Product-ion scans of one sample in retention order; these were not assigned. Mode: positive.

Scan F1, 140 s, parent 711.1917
top [60-100%]: 370.0809. high [25-60%]: 352.0702. mid [5-25%]: 398.0761 237.0280 264.0383 246.0289 665.1872 219.0181. low [0-5%]: 503.1319 292.0491 226.0388 304.0485 294.0630 250.0386 250.8948.

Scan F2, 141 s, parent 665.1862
top [60-100%]: 370.0809. high [25-60%]: 352.0702 237.0281. mid [5-25%]: 264.0388 246.0285 219.0173 665.1843 503.1342 292.0494. low [0-5%]: 226.0386 201.0079 280.0482 412.1296 237.0507 274.0395 268.0486 289.0534 393.0976 286.0386 325.0572 294.0647 262.0389.

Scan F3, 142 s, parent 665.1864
top [60-100%]: 370.0807. high [25-60%]: 352.0703 237.0279. mid [5-25%]: 264.0388 219.0174 246.0283 665.1837 226.0384. low [0-5%]: 280.0497 503.1282 292.0489 304.0491 412.1313 255.0381 268.0495 250.0394 201.0074 294.0660 325.0603 198.0075 543.7521 610.6213.

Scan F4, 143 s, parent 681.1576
top [60-100%]: 368.0420. mid [5-25%]: 357.0489 266.0110 350.0319 356.0464 367.0360 302.0113 278.0104 224.0005. low [0-5%]: 265.0034 351.0132 323.0172 659.6824 292.0236 272.0115 181.8266 101.9239.

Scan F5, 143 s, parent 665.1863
top [60-100%]: 370.0808. high [25-60%]: 352.0698 237.0281. mid [5-25%]: 264.0384 219.0172 246.0285 665.1852 503.1328. low [0-5%]: 304.0493 292.0498 226.0384 237.0064 250.0389 515.1503 286.0423 201.0072 280.0502 307.0517 274.0364 217.1020 228.0192 245.3099.

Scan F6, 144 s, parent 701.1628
top [60-100%]: 370.0807. high [25-60%]: 352.0699. mid [5-25%]: 388.0470 264.0381 237.0278 246.0280 665.1879 219.0170. low [0-5%]: 503.1329 292.0491 406.0544 587.8158 325.0580 570.1798 214.8633 269.9940 242.0669 103.1163 120.1243.

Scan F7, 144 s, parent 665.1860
top [60-100%]: 370.0810 352.0699. high [25-60%]: 237.0280 264.0384. mid [5-25%]: 246.0283 219.0177 665.1862. low [0-5%]: 304.0504 226.0396 503.1346 250.0396 255.0396 286.0401 208.0299 274.0378 301.8748 86.0417 97.0454.

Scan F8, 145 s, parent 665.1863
top [60-100%]: 370.0806. high [25-60%]: 352.0699 237.0274. mid [5-25%]: 264.0371 219.0189 246.0283. low [0-5%]: 393.1030 198.0091 250.0387 255.0372 343.7490 60.0354 101.9855 96.9409 78.9888 89.9039.

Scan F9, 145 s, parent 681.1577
top [60-100%]: 368.0427. mid [5-25%]: 266.0107 337.9476 350.0310 337.9860 302.0132 122.0345 436.2222 112.9232.

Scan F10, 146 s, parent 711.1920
top [60-100%]: 370.0812. high [25-60%]: 352.0700. mid [5-25%]: 398.0776 264.0396 665.1841 237.0287 246.0278 219.0176 337.9377 643.3459. low [0-5%]: 643.7513 337.9736 495.0606 250.0387 75.1044 63.0768.

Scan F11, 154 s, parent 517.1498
top [60-100%]: 370.0809 352.0704. high [25-60%]: 237.0278 219.0178 264.0388 517.1501. mid [5-25%]: 246.0280 226.0389 337.9421 292.0493 250.0391 337.9059 304.0500 268.0484. low [0-5%]: 280.0500 324.0324 202.0157 274.0412 158.8418 60.9954.

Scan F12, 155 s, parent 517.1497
top [60-100%]: 370.0813. high [25-60%]: 352.0704 237.0280 219.0184. mid [5-25%]: 264.0382 517.1498 246.0286 337.9108 337.9473 299.1325 272.1765 268.0479 458.4644 333.6577. low [0-5%]: 52.9515.

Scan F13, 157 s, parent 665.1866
top [60-100%]: 370.0809. high [25-60%]: 352.0706 237.0276. mid [5-25%]: 264.0387 246.0287 219.0179 665.1841 337.9180 503.1385 226.0387. low [0-5%]: 325.8163 304.0497 350.6728 231.2782 302.2935 201.0068 269.2665 82.8766 86.9113.

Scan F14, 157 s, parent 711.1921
top [60-100%]: 370.0805. high [25-60%]: 352.0699 398.0761. mid [5-25%]: 237.0286 264.0391 246.0288 665.1859 219.0175. low [0-5%]: 503.1318 337.9154 292.0475 268.0499 226.0387 307.0506 337.9630 82.8670 201.0090 188.0182.

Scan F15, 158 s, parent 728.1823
top [60-100%]: 415.0657 370.0807. high [25-60%]: 352.0697. mid [5-25%]: 264.0377 246.0283 237.0271 337.8466 92.9181 234.0933 273.0588 337.8832. low [0-5%]: 104.8715 111.0728.

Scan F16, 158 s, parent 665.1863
top [60-100%]: 370.0809 352.0702. high [25-60%]: 237.0282. mid [5-25%]: 264.0388 219.0177 246.0282 665.1882 503.1339. low [0-5%]: 226.0389 304.0490 250.0387 292.0492 280.0495 274.0387 412.1278 268.0490 294.0646 286.0381 337.9424 262.0379 334.0554 310.0587.

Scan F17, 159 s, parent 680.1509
top [60-100%]: 356.0452 367.0348. high [25-60%]: 265.0027 319.0139. mid [5-25%]: 241.0030 279.0195 291.0189 206.9985 312.0310 313.0402. low [0-5%]: 374.0554 283.0137 210.9931 357.0533 195.9821 238.9892 378.0237 368.0419 183.9819 278.0127 240.0173 566.6943.

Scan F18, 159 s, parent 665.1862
top [60-100%]: 370.0811. high [25-60%]: 352.0699 237.0280 246.0284. mid [5-25%]: 264.0389 219.0172 665.1878 226.0390 503.1339. low [0-5%]: 335.7532 250.0391 262.0389 445.2642 134.1747.

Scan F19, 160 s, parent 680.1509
top [60-100%]: 356.0453 367.0348. high [25-60%]: 265.0031 319.0140. mid [5-25%]: 241.0034 291.0193 279.0195 206.9983 283.0143 368.0445 312.0331. low [0-5%]: 313.0385 374.0551 277.0028 194.9746 349.0245 378.0249 238.9882 211.9758 366.0453 468.0260 308.0222.

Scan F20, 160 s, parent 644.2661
top [60-100%]: 152.0707 134.0601. mid [5-25%]: 106.0655. low [0-5%]: 314.1239.

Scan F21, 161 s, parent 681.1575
top [60-100%]: 368.0424. mid [5-25%]: 357.0485 266.0105 302.0109 356.0465 278.0111 350.0309 367.0340. low [0-5%]: 224.0007 265.0029 292.0256 320.0187 241.0027 351.0146 319.0128 234.0062 290.0113 291.0182 323.0228 245.8610 140.8529 227.7962.

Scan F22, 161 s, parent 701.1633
top [60-100%]: 370.0808. high [25-60%]: 352.0699. mid [5-25%]: 388.0478 237.0279 219.0178 246.0286 665.1830 503.1308 264.0394. low [0-5%]: 698.7131 475.0872 79.9096.

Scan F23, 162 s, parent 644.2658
top [60-100%]: 152.0706 134.0601. mid [5-25%]: 106.0655. low [0-5%]: 314.1228.

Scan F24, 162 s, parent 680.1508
top [60-100%]: 356.0453 367.0348. high [25-60%]: 265.0032 319.0137. mid [5-25%]: 241.0036 279.0188 313.0414 206.9981 291.0187 283.0134 312.0320. low [0-5%]: 368.0438 378.0265 210.9926 308.0219 195.9818 55.9353 416.1008 366.0462 277.0018 211.9778 238.9885.

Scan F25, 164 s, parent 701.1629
top [60-100%]: 370.0810. high [25-60%]: 352.0701. mid [5-25%]: 388.0474 237.0281 264.0392 246.0290 665.1904 219.0177 503.1340. low [0-5%]: 388.0930 292.0497 406.0575 325.0588 268.0476 298.7818 226.0382 309.0060 307.0516.

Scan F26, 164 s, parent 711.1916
top [60-100%]: 370.0808. high [25-60%]: 352.0703 398.0760. mid [5-25%]: 237.0277 264.0393 665.1852 246.0283 219.0175 503.1322. low [0-5%]: 292.0470 333.2537 66.8875 241.2108 250.0387 69.8835.

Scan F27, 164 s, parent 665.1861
top [60-100%]: 370.0807. high [25-60%]: 352.0705 237.0283. mid [5-25%]: 219.0170 264.0384 246.0292 665.1869 226.0399 503.1359. low [0-5%]: 292.0505 268.0501 116.9526 165.0656 108.9891 52.0046 62.0131.

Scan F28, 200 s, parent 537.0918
top [60-100%]: 509.0966. high [25-60%]: 491.0856 371.0656. mid [5-25%]: 237.0279 353.0549 219.0172 389.0508 347.0429 537.0930 357.0508 309.0278. low [0-5%]: 329.0323 327.0400 365.0535 399.0609 339.0385 407.0649 201.0081 177.0077 175.1191 217.0022 297.0268.

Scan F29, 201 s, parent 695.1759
top [60-100%]: 509.0967. high [25-60%]: 557.1444 695.1764 491.0865 371.0642. mid [5-25%]: 353.0531 237.0278 347.0457 337.9542 219.0172 551.5190 151.1790 309.0262. low [0-5%]: 59.0561.

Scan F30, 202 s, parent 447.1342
top [60-100%]: 261.0546. high [25-60%]: 279.0655 447.1331. mid [5-25%]: 402.1108 430.1075 316.0610 243.0454. low [0-5%]: 303.0975 130.0656 199.0620 158.9498 60.0800.

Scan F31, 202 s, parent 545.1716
top [60-100%]: 394.1072. high [25-60%]: 261.0547 279.0650. mid [5-25%]: 243.0437. low [0-5%]: 337.9293 337.8944 284.0697 294.0759 256.7911 305.7127 81.9962 59.9611 91.0261.

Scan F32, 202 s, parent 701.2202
top [60-100%]: 188.0706. high [25-60%]: 205.0971. mid [5-25%]: 337.9537 337.9185 585.3124 239.8346. low [0-5%]: 52.9158.

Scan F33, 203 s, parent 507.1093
top [60-100%]: 356.0452. mid [5-25%]: 312.0309 313.0399 193.0858 195.9821 240.0193 194.9739 210.9927 55.9352 206.9984 209.9849 212.9839 225.0088 374.0549. low [0-5%]: 183.9810 330.0428 165.9715 199.9747 238.9883 142.8757 196.9902 212.9643.

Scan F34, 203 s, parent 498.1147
top [60-100%]: 365.0611. high [25-60%]: 498.1099. mid [5-25%]: 259.0186 366.0453 250.0191 365.0149 337.9180. low [0-5%]: 337.9545 232.0089 170.9882 293.3023 326.9152 180.0692 112.0063 82.8681 264.1847 58.9694 69.0405.

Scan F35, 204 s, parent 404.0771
top [60-100%]: 271.0237. high [25-60%]: 226.0386. mid [5-25%]: 253.0128 289.0343 253.0497 208.0282 244.0495 337.9007. low [0-5%]: 359.0906 341.0813 235.0397 313.0707 337.9374 228.9995 244.1009 53.9627 50.9388.

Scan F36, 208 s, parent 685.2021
top [60-100%]: 385.0806 357.0856. high [25-60%]: 219.0334 158.9965. mid [5-25%]: 339.0768 177.0071 237.0432. low [0-5%]: 219.0164 56.9427.

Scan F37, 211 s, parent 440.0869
top [60-100%]: 370.0811. high [25-60%]: 352.0700. mid [5-25%]: 394.0823 412.0906 268.0502 250.0394 264.0403 246.0282 226.0393 237.0283 304.0489 219.0179. low [0-5%]: 297.3241 355.2893.

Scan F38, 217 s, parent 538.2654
top [60-100%]: 538.2643 438.1757. high [25-60%]: 163.0390. mid [5-25%]: 276.1442 184.1696 206.0806 337.9105 337.8675 258.1336. low [0-5%]: 398.1483 84.0812 152.0908 524.2625 299.0607 82.8744 309.7678 159.0437.

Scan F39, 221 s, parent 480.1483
top [60-100%]: 429.0701 411.0598 273.0278. high [25-60%]: 480.1476 231.0174 393.0485 255.0176 439.0545 249.0279. mid [5-25%]: 323.0440 457.0648 203.0225 165.0547 187.0275 375.0397 237.0070 367.0329 213.0072 365.0539 221.0331 209.0443 349.0622.

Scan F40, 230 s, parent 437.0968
top [60-100%]: 289.0592 247.0487 279.0387. high [25-60%]: 261.0277 229.0383 275.0437 265.0593 307.0345. mid [5-25%]: 205.0386 293.0550 219.0182 177.0069 237.0274 158.9967 265.0231 187.0277 247.0118 201.0070 261.0627 331.0696 243.0542 303.0731.

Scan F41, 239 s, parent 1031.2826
top [60-100%]: 558.1281 268.0491. high [25-60%]: 250.0383 412.0918 394.0813 676.1541. mid [5-25%]: 376.0707 640.1312 540.1169 243.0182 261.0275 352.0696 494.0955 470.0951 389.0539. low [0-5%]: 370.0775 512.1103 334.0602 232.0289 226.0380 616.1334 270.0290.

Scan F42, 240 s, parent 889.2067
top [60-100%]: 383.0645 483.0804 339.0385 365.0543. high [25-60%]: 341.0548 487.0925 323.0425 321.0270 295.0334 423.0593. mid [5-25%]: 443.0654 357.0477 281.0326 219.0180 237.0279 239.0223 605.1177 279.0181 425.0571 297.0274 381.0477 277.0219.

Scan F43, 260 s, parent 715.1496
top [60-100%]: 377.0891 395.0646 715.1522 361.0895. high [25-60%]: 551.1045. mid [5-25%]: 541.1020 359.0410 413.0749 317.0335 239.0221 341.0336 377.0445 569.1159 533.0942 147.0443 315.0178 546.1036 231.0180 337.8534 349.0591 335.0458 257.0316.

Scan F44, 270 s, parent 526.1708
top [60-100%]: 209.0444 361.0916. high [25-60%]: 177.0181 329.0654. mid [5-25%]: 123.0443 165.0547 163.0392 311.0543 219.0289. low [0-5%]: 193.0861 153.0548 147.0436 197.0442 179.0345 283.0601 345.1320 167.0336 303.0859 301.0705 207.0285 139.0392 135.0439.

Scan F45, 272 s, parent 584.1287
top [60-100%]: 405.0700 538.1231 321.0496. high [25-60%]: 363.0596 345.0499 279.0381 219.0178 303.0378 347.0650 261.0279 201.0067. mid [5-25%]: 305.0557 423.0785 365.0765 496.1129 245.0337 173.0121 233.0333 158.9968 243.0182 259.0480 227.0234.

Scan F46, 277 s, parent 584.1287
top [60-100%]: 321.0493. high [25-60%]: 405.0698 303.0389 347.0650 538.1226 219.0180. mid [5-25%]: 201.0069 261.0281 279.0384 259.0484 365.0737 423.0783 363.0594 199.0276 227.0228 245.0335 217.0381 203.0231 173.0121 185.0123 191.0223 305.0535.

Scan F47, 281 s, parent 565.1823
top [60-100%]: 209.0443 361.0916. high [25-60%]: 329.0655 177.0182. mid [5-25%]: 188.0701 123.0442 311.0534 202.0863 165.0549 205.0968 219.0288 163.0388. low [0-5%]: 209.0644 301.0711 440.4893 179.0337 115.9454 98.1030.

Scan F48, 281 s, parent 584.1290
top [60-100%]: 538.1230 261.0282. high [25-60%]: 394.0806 243.0181 279.0396. mid [5-25%]: 405.0689 285.0280 349.0590 201.0081 376.0713 367.0713 213.0072 331.0496 303.0400 381.0713 170.9971 363.0596 418.0822 412.0904 203.0229. low [0-5%]: 448.0907 231.0181.

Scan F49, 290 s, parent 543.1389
top [60-100%]: 497.1330. high [25-60%]: 351.0594. mid [5-25%]: 219.0180 383.1024 333.0484 158.9970 237.0265 177.0075 185.0131 201.0080 365.0908. low [0-5%]: 203.0238 189.0075 315.0393 285.0284 273.0311 317.0698 237.0072 255.0171 303.0368 207.0184 164.0784.

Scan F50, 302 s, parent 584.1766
top [60-100%]: 127.0390. high [25-60%]: 163.0391 271.0597 289.0713. mid [5-25%]: 243.0646 278.8146 329.0631 155.0338. low [0-5%]: 218.1416 403.1444 139.9451 51.9315.

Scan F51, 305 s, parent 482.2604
top [60-100%]: 285.1705 267.1593. mid [5-25%]: 331.0765 464.3236 196.2052 233.9077 135.0937 78.9177.

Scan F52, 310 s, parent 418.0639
top [60-100%]: 80.9484. high [25-60%]: 360.1046. mid [5-25%]: 377.0847. low [0-5%]: 256.0043 134.0596 186.8669 86.9121.

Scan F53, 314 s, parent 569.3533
top [60-100%]: 117.0548. mid [5-25%]: 371.2789 353.2691 255.2312. low [0-5%]: 389.2887 337.9121 57.0342 95.0859 97.9362 407.9273 324.3668 97.9524 83.0860.

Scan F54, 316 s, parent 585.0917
top [60-100%]: 411.0594 393.0487. high [25-60%]: 255.0168 539.0865 273.0273 237.0069 147.0442 239.0238. mid [5-25%]: 257.0333 375.0397 383.0432 377.0533 365.0329 401.0548 333.0258 163.0392 347.0211 349.0575 231.0180 315.0193 221.0126 274.9810.

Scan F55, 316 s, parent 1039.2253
top [60-100%]: 523.1212 539.1045. high [25-60%]: 377.0898 393.0491 411.0603. mid [5-25%]: 361.0892 557.0995 147.0443 365.0314 359.0412 375.0382 395.0646 255.0168 163.0388 377.0424 745.9593 547.1529 239.0226 401.0523 383.0448 307.2498 521.0871.

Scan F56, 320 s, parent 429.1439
top [60-100%]: 285.1008 303.1117. high [25-60%]: 429.1433 259.1220. mid [5-25%]: 241.1114 337.9307 267.0894 337.8965 223.1286.

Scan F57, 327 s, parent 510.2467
top [60-100%]: 277.1797 351.2164. high [25-60%]: 369.2268. mid [5-25%]: 295.1903 137.0597 249.1848 231.1743. low [0-5%]: 203.1792 320.2214 111.0443 492.2343 221.1902 147.1167 431.1822 193.1221 241.1591 179.1066 216.0637 161.0962 510.2450 149.0958 135.1166.

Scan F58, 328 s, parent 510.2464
top [60-100%]: 277.1796 351.2160. high [25-60%]: 369.2273. mid [5-25%]: 295.1899 137.0597 249.1851 369.2671 295.2238 231.1757 369.2591 129.1321. low [0-5%]: 99.0276 109.0285.

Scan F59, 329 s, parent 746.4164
top [60-100%]: 117.0548. high [25-60%]: 345.2640. mid [5-25%]: 327.2533 337.9077 649.8463 406.8199 257.0675. low [0-5%]: 145.0498 268.0605 91.0107.

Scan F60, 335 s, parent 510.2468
top [60-100%]: 277.1799 351.2164. high [25-60%]: 431.1812. mid [5-25%]: 492.2347 295.1900 474.2259 249.1844 277.2128 394.2056 137.0596 62.0607.

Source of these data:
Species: Prunus africana
MS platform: Orbitrap Fusion
Study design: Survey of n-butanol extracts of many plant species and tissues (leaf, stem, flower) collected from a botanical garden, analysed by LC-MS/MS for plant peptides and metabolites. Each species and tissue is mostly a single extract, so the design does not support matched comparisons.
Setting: botanical garden, adult live plants
Material: leaf
Project: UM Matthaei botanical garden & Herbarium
